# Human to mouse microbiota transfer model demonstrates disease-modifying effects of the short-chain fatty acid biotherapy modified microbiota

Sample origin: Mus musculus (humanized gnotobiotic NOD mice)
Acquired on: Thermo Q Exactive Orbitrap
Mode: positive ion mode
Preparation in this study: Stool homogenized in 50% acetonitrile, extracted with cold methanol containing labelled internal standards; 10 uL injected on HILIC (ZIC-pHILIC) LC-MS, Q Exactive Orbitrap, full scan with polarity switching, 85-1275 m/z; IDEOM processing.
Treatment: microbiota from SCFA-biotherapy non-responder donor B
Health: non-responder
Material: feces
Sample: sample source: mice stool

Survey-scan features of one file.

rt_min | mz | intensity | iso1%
10.35 | 204.0550 | 7.1e6 | -
10.35 | 204.1133 | 5.9e6 | -
10.38 | 204.1235 | 6.6e6 | -
10.39 | 255.1456 | 1.1e7 | 10
10.41 | 299.1237 | 1.0e7 | -
10.41 | 365.1561 | 7.2e6 | -
10.42 | 160.0741 | 1.7e7 | 19
10.42 | 277.1399 | 5.5e6 | -
10.45 | 319.1395 | 8.7e6 | -
10.47 | 140.0709 | 2.2e7 | 11
10.50 | 315.1669 | 4.7e7 | 16
10.50 | 204.1071 | 1.0e7 | -
10.50 | 204.0716 | 9.9e6 | -
10.50 | 192.1388 | 9.6e6 | 17
10.50 | 467.2512 | 6.5e6 | 23
10.51 | 132.1022 | 2.0e8 | 7
10.51 | 280.1396 | 4.1e7 | 12
10.51 | 144.1022 | 1.2e7 | 9
10.51 | 204.1194 | 8.8e6 | -
10.51 | 366.1658 | 8.0e6 | -
10.51 | 204.0609 | 6.8e6 | -
10.51 | 210.0876 | 6.6e6 | -
10.53 | 335.1816 | 5.3e7 | 18
10.53 | 227.0726 | 1.6e7 | -
10.53 | 204.0671 | 1.1e7 | -
10.53 | 86.0965 | 6.7e6 | -
10.54 | 429.1485 | 3.2e7 | 22
10.54 | 139.1193 | 2.0e7 | -
10.54 | 342.1986 | 9.5e6 | -
10.54 | 130.0500 | 8.1e6 | -
10.54 | 204.1030 | 7.5e6 | -
10.57 | 204.0870 | 1.2e9 | 9
10.57 | 226.0691 | 1.8e8 | -
10.57 | 254.1140 | 5.9e7 | 13
10.57 | 342.1391 | 1.4e7 | -
10.57 | 228.0508 | 8.9e6 | 10
10.59 | 186.0766 | 1.4e8 | 10
10.59 | 168.0660 | 1.8e7 | -
10.60 | 204.1131 | 6.1e6 | -
10.65 | 234.0987 | 1.5e7 | 13
